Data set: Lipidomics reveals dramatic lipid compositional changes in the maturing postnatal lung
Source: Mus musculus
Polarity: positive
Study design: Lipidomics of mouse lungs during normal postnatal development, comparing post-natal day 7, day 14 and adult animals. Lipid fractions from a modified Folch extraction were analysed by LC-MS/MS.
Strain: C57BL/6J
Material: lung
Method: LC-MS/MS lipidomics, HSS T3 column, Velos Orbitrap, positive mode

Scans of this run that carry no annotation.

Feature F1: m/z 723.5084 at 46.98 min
124.9988 (7.2%)
146.9809 (17.6%)
184.0721 (100.0%)
185.0756 (20.6%)
186.0761 (11.5%)
476.3134 (3.6%)
500.4787 (3.4%)
540.4716 (36.6%)

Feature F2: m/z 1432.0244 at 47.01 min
704.5269 (100.0%)
718.6090 (12.9%)
728.5403 (99.8%)
729.5305 (2.0%)
742.5467 (13.7%)
887.6195 (4.9%)
911.6025 (5.9%)
1373.0729 (5.6%)

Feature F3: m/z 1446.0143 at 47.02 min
502.4250 (6.7%)
678.7892 (11.6%)
704.5494 (98.4%)
705.6056 (5.5%)
712.0491 (5.5%)
718.5914 (46.5%)
726.4250 (10.2%)
742.6008 (100.0%)
743.3977 (6.9%)
756.6051 (29.4%)
766.5330 (6.8%)
866.5804 (6.1%)
925.6610 (6.5%)
928.6434 (5.1%)
1094.7106 (9.0%)
1115.9077 (9.6%)
1262.8795 (9.2%)
1290.9991 (7.9%)

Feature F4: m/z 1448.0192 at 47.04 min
678.4381 (6.3%)
702.5715 (5.6%)
704.5902 (59.1%)
705.6130 (29.0%)
706.7870 (14.2%)
718.4989 (6.8%)
720.5900 (100.0%)
721.5452 (9.5%)
728.7767 (35.2%)
742.0609 (6.8%)
742.6935 (20.3%)
743.6111 (13.2%)
744.6400 (95.7%)
757.6729 (8.8%)
758.6044 (19.6%)
911.8816 (5.5%)
927.6879 (8.9%)
1389.1157 (24.8%)

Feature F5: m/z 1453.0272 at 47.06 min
678.6290 (75.7%)
679.6505 (39.6%)
704.5300 (51.8%)
705.6855 (12.4%)
719.6187 (21.2%)
730.5614 (16.2%)
748.5582 (100.0%)
749.5796 (68.3%)
751.7501 (16.1%)
774.6785 (23.7%)
775.6804 (68.6%)
788.5870 (34.2%)
861.6923 (22.9%)
872.3948 (12.6%)
884.5806 (13.2%)
932.7491 (21.7%)
1200.9794 (20.6%)
1393.9889 (27.1%)

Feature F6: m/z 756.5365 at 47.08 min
183.9764 (100.0%)
184.9548 (27.1%)
186.0172 (10.6%)
396.2083 (3.9%)
697.5245 (8.1%)
738.4741 (3.7%)

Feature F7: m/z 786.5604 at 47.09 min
184.0018 (11.4%)
476.2810 (3.0%)
601.4796 (100.0%)
602.4569 (2.1%)
645.4514 (63.6%)
726.5923 (3.5%)
728.6239 (6.9%)

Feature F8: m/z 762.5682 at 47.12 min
184.1064 (43.3%)
264.3328 (2.3%)
524.3799 (2.5%)
577.5482 (19.6%)
582.6045 (2.7%)
621.4946 (100.0%)
704.5372 (63.7%)
706.4849 (7.4%)
744.5721 (4.8%)

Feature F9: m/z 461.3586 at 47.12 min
99.0656 (37.7%)
113.1339 (5.7%)
141.0349 (79.0%)
148.9375 (7.8%)
155.1946 (45.8%)
287.8654 (4.4%)
289.0897 (100.0%)
302.2064 (7.1%)
303.1150 (79.5%)
307.1516 (54.6%)
321.2647 (35.1%)
443.2510 (5.5%)

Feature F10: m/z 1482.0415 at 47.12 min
704.4924 (72.6%)
705.6268 (60.3%)
718.6886 (6.5%)
719.5564 (15.1%)
728.5401 (16.6%)
729.4850 (15.9%)
742.6010 (4.5%)
754.5161 (12.4%)
755.6061 (17.8%)
778.5865 (78.7%)
779.6228 (100.0%)
792.7228 (10.7%)
793.6595 (7.4%)
804.7007 (8.5%)
888.6373 (4.6%)
961.7916 (7.9%)
962.6705 (9.3%)
1424.0212 (9.4%)

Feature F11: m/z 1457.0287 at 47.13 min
678.6367 (5.4%)
679.6132 (5.2%)
704.5574 (93.6%)
705.5431 (89.4%)
718.5831 (13.9%)
719.6332 (12.9%)
728.5673 (13.7%)
729.5697 (28.1%)
730.5961 (32.0%)
731.6244 (11.8%)
754.5291 (87.1%)
755.5524 (100.0%)
768.6045 (8.5%)
769.5376 (15.6%)
780.6187 (7.1%)
781.6351 (7.2%)
938.6283 (6.8%)
1399.9938 (12.5%)

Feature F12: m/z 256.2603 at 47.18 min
104.1340 (23.7%)
105.0715 (7.7%)
124.8319 (6.7%)
128.0747 (7.4%)
136.0923 (6.9%)
165.1660 (6.8%)
196.0495 (13.6%)
197.1637 (10.7%)
198.1561 (9.4%)
210.1113 (31.5%)
211.1190 (10.5%)
213.9996 (11.0%)
220.2340 (25.7%)
221.1323 (39.2%)
226.2051 (14.1%)
228.2303 (7.6%)
238.2193 (100.0%)
239.1299 (26.1%)

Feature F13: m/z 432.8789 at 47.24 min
98.9838 (100.0%)
163.1111 (3.8%)
164.1141 (7.0%)
165.0900 (23.8%)
165.1173 (4.3%)
166.0934 (42.6%)
167.0691 (6.1%)
167.0958 (23.0%)
168.0980 (8.9%)
206.1242 (4.5%)
208.9520 (25.4%)
210.9486 (28.2%)
212.9450 (3.8%)
220.1399 (3.5%)
320.9176 (4.6%)
322.9140 (5.1%)
404.3504 (5.8%)
414.3719 (4.7%)

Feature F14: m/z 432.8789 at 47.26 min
85.0698 (26.8%)
127.0912 (54.8%)
141.0252 (64.7%)
149.0183 (17.6%)
165.0828 (34.3%)
166.0316 (39.2%)
167.0917 (34.1%)
167.9564 (13.3%)
207.1328 (15.5%)
275.0924 (79.8%)
289.0437 (100.0%)
293.1164 (27.0%)
307.1811 (20.2%)
318.8416 (12.9%)
320.8529 (77.8%)
322.8674 (49.5%)
414.3008 (39.3%)
415.3567 (38.8%)

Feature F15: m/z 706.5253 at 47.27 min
124.9991 (2.8%)
184.0721 (100.0%)
185.0757 (23.5%)
186.0764 (11.0%)

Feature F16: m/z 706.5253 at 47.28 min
184.0132 (100.0%)
185.0083 (27.8%)
186.0052 (11.7%)

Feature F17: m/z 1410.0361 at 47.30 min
704.5387 (62.4%)
705.5483 (100.0%)
706.5712 (59.2%)
718.5488 (8.0%)
719.5471 (14.2%)
720.5007 (7.3%)
887.8353 (2.1%)
888.6115 (5.3%)
889.6301 (3.9%)
1350.9540 (5.3%)

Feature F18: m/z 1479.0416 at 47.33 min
702.7883 (5.8%)
704.6093 (50.2%)
705.6046 (53.9%)
718.4639 (8.9%)
754.9816 (7.7%)
773.8492 (6.6%)
774.6038 (45.8%)
775.6813 (100.0%)
788.7208 (7.1%)
801.2804 (5.4%)
831.7941 (5.1%)
887.9573 (8.2%)
888.8147 (4.5%)
1126.1793 (12.4%)
1208.7395 (9.6%)
1219.2495 (8.2%)
1419.3398 (10.1%)
1419.9915 (5.1%)

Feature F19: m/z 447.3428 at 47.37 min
85.0940 (14.6%)
99.0643 (13.2%)
141.0641 (55.8%)
148.9676 (12.5%)
289.0539 (100.0%)
307.1353 (20.2%)
429.4603 (3.6%)

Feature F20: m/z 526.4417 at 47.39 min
229.1355 (100.0%)
247.1520 (2.9%)
263.1999 (8.4%)
337.2724 (66.3%)
491.3792 (99.9%)
508.5240 (7.4%)
509.4253 (62.4%)

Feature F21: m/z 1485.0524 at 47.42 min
704.6305 (10.8%)
705.5854 (14.0%)
728.5410 (10.7%)
729.6265 (21.3%)
730.5916 (97.9%)
731.5809 (74.5%)
744.5841 (9.9%)
745.6461 (9.5%)
754.5784 (90.4%)
755.5803 (100.0%)
756.5880 (24.2%)
757.6051 (12.7%)
768.6171 (11.4%)
769.5855 (14.2%)
780.6179 (15.5%)
781.5917 (15.1%)
914.6511 (8.0%)
1426.1110 (12.7%)

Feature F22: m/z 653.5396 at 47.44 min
185.0843 (32.8%)
201.1160 (26.3%)
203.1963 (34.6%)
215.1163 (27.4%)
265.2013 (52.6%)
297.2291 (23.5%)
315.3206 (30.5%)
321.2349 (24.8%)
339.2396 (58.3%)
341.2993 (58.3%)
342.2819 (100.0%)
343.2519 (49.0%)
365.3456 (31.1%)
368.3604 (23.6%)
371.2805 (96.6%)
579.5952 (24.4%)
597.5616 (25.2%)
635.4972 (26.6%)

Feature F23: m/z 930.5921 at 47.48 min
360.1674 (19.0%)
435.2563 (24.5%)
469.3887 (64.9%)
470.5168 (21.7%)
483.3822 (26.2%)
484.4612 (63.6%)
551.6103 (23.5%)
563.8634 (23.9%)
570.2551 (35.0%)
598.0459 (22.1%)
704.4384 (35.1%)
724.5457 (23.7%)
736.5543 (51.1%)
746.2794 (18.9%)
871.9965 (42.0%)
872.7994 (29.5%)
912.8180 (100.0%)
913.6605 (83.6%)

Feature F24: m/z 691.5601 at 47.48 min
184.0721 (100.0%)
185.0756 (26.1%)
186.0763 (12.6%)

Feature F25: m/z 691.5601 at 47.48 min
183.9986 (100.0%)
185.0112 (35.5%)
186.0621 (13.6%)
521.5724 (2.3%)
522.5569 (12.1%)
550.5505 (3.8%)
567.5082 (3.5%)
673.4895 (15.7%)

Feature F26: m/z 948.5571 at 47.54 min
280.0517 (7.3%)
341.4114 (7.7%)
367.1084 (13.7%)
496.3591 (12.2%)
503.1752 (8.3%)
591.2017 (13.3%)
609.2328 (13.1%)
614.4512 (11.2%)
629.7345 (7.4%)
754.6174 (100.0%)
841.3165 (14.9%)
872.7993 (10.3%)
888.5181 (9.9%)
891.5024 (11.8%)
904.7239 (9.3%)
913.8755 (10.8%)
930.5769 (14.2%)
931.8760 (7.9%)

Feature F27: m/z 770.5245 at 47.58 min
183.9828 (100.0%)
184.8535 (3.3%)
450.3726 (5.4%)
468.2896 (3.8%)
496.3958 (2.7%)
552.8279 (4.4%)
553.5181 (9.4%)
585.4683 (52.9%)
587.5534 (5.1%)
599.5405 (5.4%)
629.4839 (5.4%)
710.6031 (2.3%)
711.5375 (15.4%)
752.5212 (93.9%)
753.5233 (2.3%)

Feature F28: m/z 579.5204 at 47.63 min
135.1016 (16.3%)
148.9944 (10.9%)
184.0306 (100.0%)
239.2602 (26.9%)
240.1522 (48.9%)
241.1725 (19.3%)
247.2386 (15.0%)
248.1449 (17.3%)
249.1750 (15.4%)
265.2183 (55.9%)
266.1726 (88.2%)
267.1892 (48.9%)
321.2013 (17.7%)
322.2828 (38.0%)
323.2998 (37.0%)
505.6013 (18.2%)
561.4283 (14.6%)
562.4159 (13.9%)

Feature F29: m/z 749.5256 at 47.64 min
183.9749 (100.0%)
185.0761 (13.2%)
339.2751 (8.7%)
365.2767 (18.8%)
388.3237 (22.1%)
389.2643 (20.8%)
496.4071 (8.7%)
497.3034 (17.7%)
511.4757 (7.6%)
564.2736 (7.7%)
577.5695 (85.5%)
608.5744 (10.3%)
621.7280 (7.6%)
634.9198 (13.0%)
651.4954 (9.5%)
690.5444 (46.2%)
691.4777 (59.3%)
731.5955 (69.6%)

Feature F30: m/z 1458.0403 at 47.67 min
704.5338 (79.9%)
718.5861 (12.2%)
728.5421 (5.2%)
730.6885 (5.9%)
754.5556 (100.0%)
755.3159 (3.5%)
768.6118 (13.0%)
887.5286 (4.7%)
937.7061 (5.0%)
1399.0764 (4.7%)

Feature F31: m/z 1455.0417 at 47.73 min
679.0826 (4.3%)
700.3232 (3.5%)
701.5844 (72.2%)
715.7137 (7.3%)
725.2640 (3.5%)
727.8855 (3.8%)
730.5404 (5.9%)
733.8085 (4.4%)
748.6947 (4.1%)
751.1253 (15.2%)
754.4824 (90.0%)
765.8130 (4.5%)
768.4974 (15.3%)
769.2352 (4.8%)
878.4958 (4.6%)
937.6512 (100.0%)
938.5619 (9.7%)
1395.8754 (6.7%)

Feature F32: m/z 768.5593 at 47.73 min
184.0083 (100.0%)
185.0477 (5.7%)
198.0778 (14.5%)
361.2592 (6.2%)
364.3210 (11.4%)
384.3181 (3.9%)
405.3154 (5.6%)
408.1701 (5.3%)
551.5422 (49.6%)
583.4714 (4.3%)
585.5050 (5.8%)
599.5626 (4.9%)
627.5658 (17.4%)
644.6323 (3.1%)
670.5746 (3.8%)
709.5636 (36.8%)
710.5273 (4.9%)
750.6149 (24.0%)

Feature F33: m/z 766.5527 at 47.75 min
184.0618 (100.0%)
185.0869 (4.5%)
196.1794 (4.8%)
337.3878 (4.9%)
539.5334 (4.8%)
577.5750 (5.8%)
579.6877 (8.7%)
581.5087 (25.4%)
593.6545 (8.3%)
594.6007 (81.7%)
595.7208 (9.0%)
612.7529 (9.2%)
625.7426 (9.9%)
642.6102 (5.5%)
699.6588 (5.5%)
707.7937 (14.9%)
748.3549 (11.3%)
749.5677 (9.9%)

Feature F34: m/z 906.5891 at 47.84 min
281.1362 (34.3%)
301.1358 (29.5%)
361.2854 (28.3%)
429.1447 (52.1%)
577.8112 (29.3%)
578.7786 (85.2%)
579.6319 (58.2%)
604.9583 (38.4%)
610.6119 (65.6%)
644.5426 (40.6%)
646.7437 (100.0%)
712.3549 (54.3%)
717.5454 (28.1%)
763.2380 (32.7%)
778.7003 (59.1%)
866.2317 (42.4%)
871.5217 (38.5%)
888.6461 (41.2%)

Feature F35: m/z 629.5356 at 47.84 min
203.1407 (4.0%)
204.1486 (2.4%)
269.2101 (4.5%)
270.2011 (6.1%)
271.2001 (3.0%)
341.3127 (54.7%)
342.3166 (100.0%)
343.2860 (57.8%)
344.1928 (2.7%)
396.2915 (2.7%)

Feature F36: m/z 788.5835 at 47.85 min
184.0239 (13.8%)
603.5565 (100.0%)
604.1943 (3.9%)
647.4942 (12.1%)
730.5635 (28.2%)
770.7849 (2.1%)

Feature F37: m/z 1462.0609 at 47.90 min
730.5359 (62.0%)
731.5629 (100.0%)
732.5304 (62.3%)
744.5172 (8.6%)
745.5548 (13.1%)
746.5653 (7.0%)
913.6361 (2.3%)
914.7380 (6.2%)
915.7137 (4.8%)
1403.0377 (4.7%)

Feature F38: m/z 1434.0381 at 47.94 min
704.5143 (89.1%)
718.5049 (11.2%)
730.5374 (100.0%)
731.2793 (2.4%)
744.5558 (12.8%)
887.5258 (5.0%)
913.6843 (5.6%)
1375.0308 (5.7%)

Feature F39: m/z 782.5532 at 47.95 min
183.9891 (100.0%)
185.0078 (22.2%)
185.9603 (8.0%)
522.3658 (6.3%)
610.5322 (8.0%)
641.5538 (2.2%)
764.4786 (16.8%)

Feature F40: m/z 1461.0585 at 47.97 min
730.5680 (100.0%)
731.5575 (89.6%)
732.3575 (3.8%)
744.5381 (13.2%)
745.5649 (13.6%)
913.5664 (4.2%)
914.6930 (4.4%)
1402.0829 (4.7%)

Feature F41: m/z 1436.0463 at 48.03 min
704.5209 (52.7%)
705.5607 (86.8%)
706.5530 (53.6%)
718.6925 (7.1%)
719.5828 (8.3%)
720.5539 (5.0%)
730.5638 (56.3%)
731.5845 (100.0%)
732.5502 (57.6%)
744.6166 (11.0%)
745.6133 (15.0%)
746.5906 (6.0%)
888.6315 (4.7%)
889.7216 (3.8%)
913.5404 (2.4%)
914.6310 (4.4%)
915.7001 (3.6%)
1377.0465 (12.4%)

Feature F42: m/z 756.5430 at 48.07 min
184.0086 (100.0%)
184.9989 (27.6%)
186.0475 (12.6%)

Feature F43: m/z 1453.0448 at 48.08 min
718.4398 (16.2%)
719.6503 (48.1%)
720.7115 (49.2%)
721.6062 (100.0%)
722.6359 (61.7%)
730.5867 (28.4%)
731.5527 (55.4%)
732.6523 (87.7%)
733.6791 (66.5%)
734.7083 (72.3%)
745.4136 (14.2%)
746.7382 (13.4%)
747.5521 (13.2%)
915.6055 (32.3%)
916.5808 (40.4%)
917.7316 (39.1%)
1087.9618 (16.5%)
1200.6688 (13.9%)

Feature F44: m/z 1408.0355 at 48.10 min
678.5222 (72.9%)
679.4656 (2.3%)
692.5345 (10.7%)
704.5540 (65.0%)
718.6777 (7.6%)
730.5490 (100.0%)
744.6416 (11.5%)
861.5952 (5.1%)
887.6454 (3.0%)
913.7017 (6.1%)
1349.1091 (6.3%)

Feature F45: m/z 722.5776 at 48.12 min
184.0437 (100.0%)
185.0081 (44.2%)
186.0165 (34.9%)
187.0292 (5.0%)
704.6887 (35.7%)

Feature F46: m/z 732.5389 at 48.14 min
184.0430 (100.0%)
185.0186 (29.1%)
186.0366 (11.3%)

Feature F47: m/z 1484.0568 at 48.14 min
704.5185 (15.2%)
730.5286 (89.1%)
744.5752 (9.1%)
754.5398 (100.0%)
768.6443 (13.1%)
780.5535 (22.6%)
913.6613 (4.1%)
937.5819 (4.5%)
1425.1049 (3.7%)

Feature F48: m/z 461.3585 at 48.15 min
83.0190 (4.6%)
85.0675 (21.0%)
99.1067 (30.8%)
113.1237 (6.4%)
141.0539 (63.7%)
149.0030 (8.9%)
155.0119 (55.2%)
287.0763 (2.3%)
289.0202 (100.0%)
303.1178 (96.7%)
307.1075 (29.9%)
321.1315 (18.8%)

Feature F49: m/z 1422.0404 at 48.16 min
692.5323 (84.9%)
706.6437 (11.0%)
730.5609 (100.0%)
731.4619 (2.9%)
744.5448 (15.5%)
875.5885 (5.2%)
913.5565 (5.8%)
1362.9911 (6.2%)

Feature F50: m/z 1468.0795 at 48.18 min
702.5386 (4.0%)
730.5780 (56.8%)
732.6318 (7.5%)
733.9370 (6.1%)
734.7264 (9.0%)
738.6452 (100.0%)
739.6367 (9.8%)
744.6533 (6.1%)
748.5353 (7.2%)
752.7352 (21.9%)
753.6396 (7.8%)
754.6024 (10.4%)
776.8107 (5.1%)
794.7051 (6.5%)
823.1169 (6.7%)
913.5743 (12.6%)
1154.7513 (3.9%)
1409.0686 (17.3%)

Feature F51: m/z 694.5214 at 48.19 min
124.9992 (3.2%)
184.0721 (100.0%)
185.0756 (23.3%)
186.0763 (11.2%)

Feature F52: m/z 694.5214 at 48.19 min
184.0020 (100.0%)
184.9904 (28.2%)
186.0483 (12.6%)
336.2133 (18.5%)
359.2076 (7.2%)
676.4412 (3.8%)

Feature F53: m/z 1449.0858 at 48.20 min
702.6388 (2.8%)
719.5637 (58.8%)
720.5626 (57.8%)
730.5142 (100.0%)
731.5198 (92.8%)
733.6016 (4.8%)
734.5619 (5.6%)
744.5405 (8.0%)
745.5415 (5.9%)
746.6506 (2.6%)
833.6610 (2.3%)
834.7539 (2.1%)
902.8835 (2.0%)
913.5853 (36.3%)
914.5604 (38.5%)
1390.8497 (3.9%)

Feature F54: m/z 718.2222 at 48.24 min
184.0041 (100.0%)
185.0114 (10.9%)
186.0604 (2.4%)
282.1464 (2.4%)
356.1392 (2.7%)
357.0597 (2.6%)
371.0910 (4.4%)
372.1826 (2.3%)
373.0786 (5.0%)
429.0997 (6.3%)
430.1661 (6.9%)
431.0345 (19.4%)
445.2220 (4.4%)
447.1379 (5.9%)
668.6736 (6.5%)
669.2935 (15.1%)
683.2625 (14.0%)
700.6688 (4.9%)

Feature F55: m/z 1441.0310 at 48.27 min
692.5515 (29.4%)
705.4935 (18.7%)
706.5425 (11.8%)
711.6650 (10.0%)
719.4930 (51.4%)
720.5857 (80.1%)
721.6086 (100.0%)
722.6819 (57.3%)
735.4585 (20.3%)
746.4232 (10.0%)
760.6816 (15.0%)
761.8248 (10.5%)
763.7910 (10.5%)
856.9421 (19.9%)
904.6467 (85.4%)
1336.1445 (11.1%)
1343.0688 (16.8%)
1382.0433 (24.7%)

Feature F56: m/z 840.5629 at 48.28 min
184.0700 (3.4%)
651.6804 (2.5%)
652.5300 (5.1%)
653.5737 (34.4%)
654.5814 (26.0%)
655.6008 (100.0%)
656.5796 (2.1%)
822.5964 (5.1%)

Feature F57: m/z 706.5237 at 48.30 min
184.0229 (100.0%)
185.0090 (24.0%)
186.0103 (10.0%)

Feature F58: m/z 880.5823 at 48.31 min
183.9571 (100.0%)
185.0077 (5.7%)
360.1423 (5.9%)
557.4300 (5.3%)
596.2938 (5.8%)
620.5150 (7.0%)
651.8131 (5.4%)
677.6056 (5.3%)
695.6309 (14.4%)
712.5098 (6.8%)
793.5953 (20.9%)
804.6290 (10.5%)
819.5685 (4.8%)
820.6234 (10.3%)
821.6534 (10.0%)
822.7008 (27.8%)
844.7660 (5.6%)
862.6207 (49.6%)

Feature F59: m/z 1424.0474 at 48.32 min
692.5515 (53.9%)
693.5867 (100.0%)
694.4989 (47.0%)
704.5964 (13.5%)
705.5095 (13.9%)
706.5759 (10.6%)
707.5087 (14.1%)
708.4731 (9.6%)
719.6216 (12.3%)
720.5636 (11.3%)
730.5345 (62.3%)
731.5430 (98.0%)
732.5134 (77.4%)
745.6438 (11.4%)
876.6691 (9.5%)
888.7102 (10.7%)
914.6193 (8.3%)
1364.9231 (8.5%)

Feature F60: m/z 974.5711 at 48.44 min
322.2435 (7.2%)
341.3220 (5.5%)
565.5978 (5.9%)
610.4578 (5.6%)
627.5331 (100.0%)
714.6050 (27.4%)
756.5365 (5.6%)
774.5323 (5.5%)
780.6351 (43.5%)
781.4813 (5.3%)
848.8594 (7.7%)
854.2084 (8.2%)
914.5464 (7.6%)
915.5579 (7.0%)
916.9672 (10.9%)
939.2043 (5.6%)
956.8700 (43.2%)
958.0471 (11.6%)

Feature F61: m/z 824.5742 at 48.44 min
184.0179 (100.0%)
478.3416 (3.5%)
496.3692 (11.7%)
497.3297 (13.5%)
498.3461 (9.8%)
577.6530 (2.9%)
639.5906 (21.9%)
651.6257 (2.1%)
652.5723 (18.6%)
806.6019 (89.4%)
807.4219 (2.5%)

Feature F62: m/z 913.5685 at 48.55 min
295.1671 (3.0%)
341.2919 (5.2%)
369.2292 (12.1%)
653.5940 (100.0%)
654.6725 (4.2%)
728.6830 (15.1%)
730.5192 (3.0%)
855.6732 (2.5%)
895.6599 (6.2%)

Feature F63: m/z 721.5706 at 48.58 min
124.9993 (3.1%)
184.0722 (100.0%)
185.0757 (26.0%)
186.0764 (10.9%)

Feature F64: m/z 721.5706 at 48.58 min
184.0251 (100.0%)
185.0177 (30.9%)
186.0077 (13.4%)
703.5516 (27.1%)

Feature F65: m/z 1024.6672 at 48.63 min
264.2518 (4.2%)
520.5286 (38.6%)
538.5939 (13.4%)
654.6872 (2.2%)
682.5742 (4.6%)
700.6427 (3.0%)
706.5312 (2.3%)
730.6633 (3.8%)
764.7692 (2.9%)
792.5426 (2.1%)
830.6704 (4.0%)
844.6710 (16.7%)
862.6816 (18.6%)
937.6722 (2.4%)
964.4716 (7.4%)
1006.6826 (100.0%)
1007.4911 (6.4%)

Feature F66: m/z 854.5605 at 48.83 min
183.9755 (100.0%)
526.4840 (3.8%)
550.4713 (3.0%)
568.3533 (3.0%)
594.4023 (2.5%)
669.6074 (10.0%)
671.5862 (3.3%)
682.4913 (2.0%)
794.6327 (2.5%)
795.5817 (6.6%)
836.4891 (24.6%)
837.3848 (2.8%)

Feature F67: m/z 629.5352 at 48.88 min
203.1523 (2.3%)
204.1599 (2.7%)
269.2292 (4.8%)
270.2206 (5.4%)
271.2146 (3.2%)
341.3366 (54.3%)
342.3206 (100.0%)
343.3062 (56.7%)
344.2836 (3.0%)
396.3744 (2.1%)

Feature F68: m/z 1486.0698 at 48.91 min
704.5497 (2.0%)
705.6001 (3.7%)
706.6505 (3.0%)
730.5246 (82.2%)
731.3561 (7.6%)
732.5073 (3.0%)
744.5654 (10.8%)
754.5981 (3.0%)
755.5861 (4.2%)
756.5739 (100.0%)
757.4973 (2.1%)
770.5350 (14.9%)
780.7090 (2.4%)
781.5757 (6.3%)
782.5172 (3.4%)
913.7051 (5.7%)
939.7301 (5.6%)
1427.1213 (4.1%)

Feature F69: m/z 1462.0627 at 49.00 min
704.7045 (2.2%)
705.6299 (3.2%)
706.5421 (2.4%)
730.5657 (60.1%)
731.5769 (100.0%)
732.5864 (57.2%)
744.5967 (8.0%)
745.6068 (13.0%)
746.6268 (6.8%)
756.5718 (3.0%)
757.6202 (4.1%)
758.6016 (2.1%)
914.7388 (4.8%)
915.6307 (3.9%)
1403.0864 (6.2%)

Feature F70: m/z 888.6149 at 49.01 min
627.6296 (2.7%)
628.6040 (5.8%)
629.6270 (24.0%)
702.9103 (2.5%)
703.6437 (9.5%)
704.5566 (100.0%)
705.5039 (2.5%)
706.5044 (3.5%)
791.5964 (2.3%)
801.4175 (2.2%)
830.5815 (4.8%)
831.5520 (27.4%)
871.5472 (14.4%)

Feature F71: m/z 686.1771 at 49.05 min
101.0634 (5.1%)
108.1338 (4.2%)
108.8818 (4.0%)
145.8977 (4.4%)
184.0721 (62.1%)
198.9721 (5.1%)
223.0622 (26.4%)
225.0406 (14.4%)
258.9569 (4.7%)
281.0502 (20.1%)
285.0077 (40.5%)
299.0593 (45.4%)
325.6634 (4.2%)
341.0060 (6.2%)
355.0675 (100.0%)
359.0267 (11.6%)
361.0158 (5.3%)
383.7798 (4.4%)

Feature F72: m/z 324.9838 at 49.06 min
137.1761 (10.6%)
163.1015 (9.1%)
166.1001 (19.5%)
184.0597 (9.4%)
185.2254 (5.9%)
197.0921 (5.8%)
243.0882 (11.8%)
266.1946 (10.2%)
267.1881 (5.9%)
269.3194 (6.0%)
278.9878 (5.9%)
283.2270 (6.4%)
289.1036 (9.4%)
291.2668 (5.4%)
306.3334 (21.2%)
307.2895 (100.0%)
308.2791 (12.5%)
316.8861 (9.9%)

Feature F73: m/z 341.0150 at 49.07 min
83.0621 (13.3%)
85.0846 (7.2%)
103.0829 (4.2%)
109.0601 (26.0%)
111.1312 (15.7%)
123.1048 (19.5%)
137.1591 (11.6%)
151.0968 (8.6%)
207.1582 (3.6%)
215.2542 (3.7%)
249.2243 (13.6%)
265.1503 (4.4%)
267.1358 (39.3%)
281.2560 (3.6%)
285.2145 (85.4%)
323.1030 (27.2%)
325.0458 (100.0%)
325.9916 (36.9%)

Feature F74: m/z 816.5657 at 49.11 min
184.0029 (49.6%)
185.0557 (5.6%)
627.6438 (3.2%)
628.6884 (7.0%)
629.5625 (44.4%)
630.5786 (24.0%)
631.5867 (100.0%)
632.5599 (3.0%)
644.6171 (3.0%)
675.5928 (6.4%)
756.7013 (2.0%)
757.6334 (2.8%)
758.6587 (4.4%)
780.5266 (2.5%)
798.5388 (20.6%)
799.4677 (3.5%)
